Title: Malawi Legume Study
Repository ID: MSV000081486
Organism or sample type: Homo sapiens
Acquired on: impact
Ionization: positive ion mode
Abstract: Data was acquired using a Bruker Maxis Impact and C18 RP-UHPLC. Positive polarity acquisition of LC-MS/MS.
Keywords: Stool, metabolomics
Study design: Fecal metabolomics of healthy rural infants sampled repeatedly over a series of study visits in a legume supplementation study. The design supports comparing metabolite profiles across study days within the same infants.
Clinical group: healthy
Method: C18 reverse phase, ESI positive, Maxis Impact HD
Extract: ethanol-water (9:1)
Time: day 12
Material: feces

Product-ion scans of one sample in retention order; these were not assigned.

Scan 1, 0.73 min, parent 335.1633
```
ion at 116.076, 15
ion at 120.015, 9
ion at 127.085, 9
ion at 132.090, 11
ion at 133.098, 9
ion at 135.071, 43
ion at 136.062, 14
ion at 142.092, 9
ion at 170.024, 10
ion at 181.064, 9
ion at 192.104, 100
ion at 193.109, 22
ion at 193.162, 11
ion at 201.053, 11
ion at 203.146, 8
ion at 239.043, 9
ion at 244.042, 10
ion at 255.070, 9
ion at 270.152, 12
ion at 315.102, 10
ion at 318.126, 10
ion at 333.148, 13
```

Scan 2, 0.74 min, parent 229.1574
```
ion at 86.102, 100
ion at 89.066, 5
ion at 109.105, 6
ion at 111.092, 5
ion at 116.053, 7
ion at 116.074, 32
ion at 117.072, 7
ion at 121.069, 14
ion at 122.074, 9
ion at 124.988, 5
ion at 128.951, 8
ion at 143.041, 6
ion at 148.006, 12
ion at 158.011, 9
ion at 163.941, 7
ion at 172.122, 7
ion at 189.053, 9
ion at 193.124, 6
ion at 195.081, 6
ion at 210.122, 10
ion at 229.155, 74
```

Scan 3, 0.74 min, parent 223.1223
```
ion at 119.077, 8
ion at 158.099, 17
ion at 176.109, 100
ion at 177.114, 11
```

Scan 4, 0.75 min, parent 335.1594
```
ion at 81.075, 7
ion at 102.055, 6
ion at 115.083, 6
ion at 120.085, 6
ion at 130.058, 5
ion at 135.068, 7
ion at 137.067, 6
ion at 159.093, 5
ion at 169.999, 5
ion at 170.065, 6
ion at 174.093, 5
ion at 176.107, 7
ion at 177.020, 6
ion at 183.117, 6
ion at 189.093, 8
ion at 192.105, 100
ion at 193.106, 15
ion at 197.106, 9
ion at 214.028, 5
ion at 279.152, 5
ion at 312.829, 5
ion at 316.144, 10
```

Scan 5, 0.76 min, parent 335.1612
```
ion at 116.073, 26
ion at 134.064, 11
ion at 135.072, 25
ion at 137.068, 9
ion at 159.096, 10
ion at 169.066, 17
ion at 174.096, 10
ion at 192.074, 11
ion at 192.105, 100
ion at 194.107, 12
ion at 205.112, 10
ion at 207.083, 9
ion at 245.093, 11
ion at 259.128, 10
ion at 277.273, 9
ion at 296.143, 10
ion at 299.167, 15
ion at 303.038, 9
ion at 313.215, 19
ion at 327.854, 12
ion at 333.218, 16
ion at 335.159, 67
```

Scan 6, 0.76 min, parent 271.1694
```
ion at 98.978, 4
ion at 116.006, 5
ion at 116.074, 8
ion at 128.110, 100
ion at 165.059, 5
ion at 165.130, 5
ion at 168.066, 6
ion at 187.958, 5
ion at 188.018, 4
ion at 210.035, 4
ion at 223.081, 4
ion at 225.170, 5
ion at 230.140, 4
ion at 230.212, 5
ion at 247.997, 6
ion at 271.169, 34
```

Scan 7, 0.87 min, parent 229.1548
```
ion at 85.103, 4
ion at 86.101, 43
ion at 87.107, 5
ion at 97.999, 5
ion at 116.075, 96
ion at 121.070, 17
ion at 127.019, 5
ion at 132.081, 6
ion at 141.168, 4
ion at 183.116, 5
ion at 183.152, 4
ion at 185.170, 5
ion at 186.945, 4
ion at 197.082, 5
ion at 212.072, 8
ion at 216.147, 5
ion at 221.078, 6
ion at 229.153, 100
```

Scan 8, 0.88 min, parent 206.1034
```
ion at 118.069, 10
ion at 132.083, 6
ion at 144.085, 8
ion at 146.063, 41
ion at 159.095, 6
ion at 170.062, 8
ion at 188.073, 100
ion at 189.076, 15
```

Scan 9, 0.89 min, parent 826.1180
```
ion at 146.065, 6
ion at 188.073, 20
ion at 205.073, 5
ion at 205.100, 32
ion at 393.977, 5
ion at 540.004, 6
ion at 621.948, 5
ion at 622.026, 100
ion at 623.026, 10
ion at 624.036, 5
```

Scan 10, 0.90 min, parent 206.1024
```
ion at 118.069, 10
ion at 144.084, 8
ion at 146.064, 24
ion at 159.094, 6
ion at 188.073, 100
ion at 189.076, 13
```

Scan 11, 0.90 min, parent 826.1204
```
ion at 146.064, 7
ion at 188.071, 18
ion at 205.099, 42
ion at 206.105, 8
ion at 540.001, 6
ion at 621.894, 4
ion at 622.028, 100
ion at 623.030, 20
ion at 644.002, 4
```

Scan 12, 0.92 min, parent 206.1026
```
ion at 118.069, 8
ion at 132.084, 5
ion at 144.085, 8
ion at 146.063, 27
ion at 159.095, 7
ion at 170.063, 5
ion at 188.073, 100
ion at 189.076, 9
```

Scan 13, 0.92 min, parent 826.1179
```
ion at 188.073, 27
ion at 205.099, 28
ion at 540.013, 5
ion at 558.011, 5
ion at 622.030, 100
ion at 623.032, 16
```

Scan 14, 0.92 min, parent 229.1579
```
ion at 86.101, 48
ion at 116.074, 100
ion at 117.075, 7
ion at 121.069, 14
ion at 132.109, 8
ion at 155.123, 5
ion at 229.156, 78
```

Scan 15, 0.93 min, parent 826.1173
```
ion at 188.073, 21
ion at 189.079, 4
ion at 205.101, 23
ion at 206.101, 5
ion at 477.987, 5
ion at 540.001, 5
ion at 622.029, 100
ion at 623.028, 12
```

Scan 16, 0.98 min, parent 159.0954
```
ion at 78.959, 6
ion at 102.098, 4
ion at 106.992, 4
ion at 112.999, 7
ion at 114.097, 5
ion at 114.975, 20
ion at 115.056, 6
ion at 117.965, 6
ion at 118.057, 5
ion at 118.090, 9
ion at 125.006, 29
ion at 128.954, 5
ion at 130.058, 5
ion at 131.077, 5
ion at 132.083, 5
ion at 134.015, 4
ion at 146.963, 6
ion at 148.862, 4
ion at 159.094, 100
```

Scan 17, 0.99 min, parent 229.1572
```
ion at 86.102, 54
ion at 116.074, 100
ion at 117.076, 6
ion at 229.156, 83
```

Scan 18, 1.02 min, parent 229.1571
```
ion at 86.102, 49
ion at 116.075, 90
ion at 117.079, 5
ion at 229.156, 100
```

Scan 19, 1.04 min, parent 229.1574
```
ion at 86.101, 38
ion at 116.075, 100
ion at 229.156, 72
```

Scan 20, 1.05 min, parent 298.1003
```
ion at 75.031, 8
ion at 86.102, 10
ion at 116.073, 8
ion at 123.121, 8
ion at 135.034, 6
ion at 136.066, 100
ion at 145.126, 7
ion at 153.969, 9
ion at 177.036, 11
ion at 180.086, 14
ion at 182.060, 9
ion at 182.081, 8
ion at 189.119, 7
ion at 205.993, 9
ion at 232.012, 9
ion at 235.125, 9
ion at 251.052, 7
ion at 254.109, 7
ion at 257.246, 15
ion at 275.262, 7
ion at 289.115, 7
ion at 294.953, 11
```

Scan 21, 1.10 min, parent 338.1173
```
ion at 101.068, 43
ion at 117.976, 64
ion at 121.090, 72
ion at 125.065, 77
ion at 130.067, 94
ion at 138.059, 64
ion at 162.055, 43
ion at 173.060, 53
ion at 174.096, 60
ion at 181.022, 45
ion at 191.012, 55
ion at 192.106, 100
ion at 221.201, 64
ion at 235.120, 43
ion at 282.022, 43
ion at 282.105, 53
ion at 284.046, 51
ion at 310.089, 49
ion at 312.928, 45
ion at 321.193, 45
ion at 328.065, 98
ion at 331.213, 68
```

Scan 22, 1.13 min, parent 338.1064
```
ion at 91.058, 26
ion at 100.985, 26
ion at 116.078, 23
ion at 130.047, 31
ion at 130.067, 56
ion at 133.104, 23
ion at 151.113, 28
ion at 157.079, 29
ion at 157.095, 30
ion at 165.070, 29
ion at 172.096, 23
ion at 183.090, 26
ion at 191.200, 28
ion at 192.103, 100
ion at 203.019, 25
ion at 217.086, 37
ion at 237.061, 32
ion at 240.004, 40
ion at 250.036, 51
ion at 285.279, 25
ion at 313.006, 24
ion at 333.223, 26
```

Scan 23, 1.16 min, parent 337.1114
```
ion at 118.067, 20
ion at 120.081, 21
ion at 130.068, 62
ion at 131.075, 17
ion at 135.077, 26
ion at 143.109, 21
ion at 159.074, 17
ion at 163.056, 17
ion at 174.092, 22
ion at 188.039, 15
ion at 191.124, 15
ion at 192.102, 100
ion at 193.104, 15
ion at 195.087, 17
ion at 210.918, 18
ion at 253.084, 15
ion at 271.096, 17
ion at 281.910, 20
ion at 304.177, 16
ion at 313.200, 27
ion at 322.143, 18
ion at 331.210, 27
```

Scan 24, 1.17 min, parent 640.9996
```
ion at 185.134, 33
ion at 254.030, 45
ion at 287.947, 38
ion at 289.944, 28
ion at 295.052, 48
ion at 301.154, 53
ion at 327.044, 52
ion at 328.154, 32
ion at 331.201, 43
ion at 340.105, 35
ion at 357.116, 30
ion at 411.449, 35
ion at 452.054, 30
ion at 461.068, 45
ion at 492.965, 38
ion at 496.985, 43
ion at 497.394, 55
ion at 549.682, 47
ion at 551.195, 35
ion at 595.556, 38
ion at 597.149, 33
ion at 602.019, 100
```

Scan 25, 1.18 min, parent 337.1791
```
ion at 127.097, 34
ion at 130.067, 76
ion at 135.071, 73
ion at 148.945, 57
ion at 177.019, 31
ion at 182.013, 34
ion at 182.091, 54
ion at 185.012, 57
ion at 192.105, 83
ion at 193.116, 41
ion at 193.911, 39
ion at 211.032, 33
ion at 219.011, 33
ion at 251.056, 37
ion at 251.108, 30
ion at 258.096, 29
ion at 264.148, 47
ion at 281.092, 44
ion at 282.103, 41
ion at 294.918, 31
ion at 298.724, 29
ion at 331.219, 100
```

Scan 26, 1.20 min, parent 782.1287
```
ion at 144.082, 84
ion at 145.086, 23
ion at 161.109, 100
ion at 162.113, 18
ion at 228.973, 8
ion at 294.064, 11
ion at 318.070, 10
ion at 366.141, 13
ion at 393.148, 9
ion at 395.677, 9
ion at 415.947, 8
ion at 440.924, 10
ion at 453.174, 8
ion at 464.071, 9
ion at 475.691, 11
ion at 486.750, 10
ion at 555.397, 9
ion at 567.515, 10
ion at 586.469, 9
ion at 606.319, 8
ion at 621.983, 9
ion at 622.029, 14
```

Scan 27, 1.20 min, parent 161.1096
```
ion at 84.964, 11
ion at 110.013, 6
ion at 115.058, 16
ion at 117.070, 7
ion at 119.966, 13
ion at 127.056, 7
ion at 131.980, 6
ion at 144.086, 100
```

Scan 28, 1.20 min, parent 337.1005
```
ion at 79.062, 6
ion at 84.087, 6
ion at 86.068, 6
ion at 95.090, 4
ion at 116.072, 6
ion at 120.085, 5
ion at 130.073, 14
ion at 144.066, 5
ion at 192.103, 27
ion at 199.009, 4
ion at 231.823, 5
ion at 249.869, 5
ion at 251.744, 6
ion at 259.113, 5
ion at 282.025, 5
ion at 290.888, 4
ion at 292.293, 7
ion at 309.828, 4
ion at 310.916, 4
ion at 317.208, 9
ion at 331.234, 16
ion at 337.105, 100
```

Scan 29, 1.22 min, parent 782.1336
```
ion at 144.084, 100
ion at 145.091, 7
ion at 161.110, 71
ion at 162.108, 9
ion at 186.077, 8
ion at 204.087, 11
ion at 262.974, 8
ion at 382.991, 9
ion at 451.794, 10
ion at 456.201, 7
ion at 475.474, 10
ion at 496.127, 8
ion at 510.079, 8
ion at 538.076, 7
ion at 543.119, 9
ion at 620.011, 7
ion at 622.027, 14
ion at 623.034, 19
ion at 717.438, 7
ion at 718.965, 8
ion at 752.168, 7
ion at 772.710, 10
```

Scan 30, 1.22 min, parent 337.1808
```
ion at 130.072, 47
ion at 176.070, 41
ion at 178.960, 53
ion at 184.127, 57
ion at 192.105, 100
ion at 202.937, 80
ion at 224.945, 55
ion at 229.911, 55
ion at 231.886, 57
ion at 233.125, 47
ion at 238.137, 67
ion at 254.161, 45
ion at 263.905, 51
ion at 264.130, 47
ion at 274.141, 57
ion at 291.029, 47
ion at 299.008, 43
ion at 317.001, 67
ion at 320.111, 43
ion at 332.224, 65
ion at 334.998, 43
ion at 335.174, 43
```
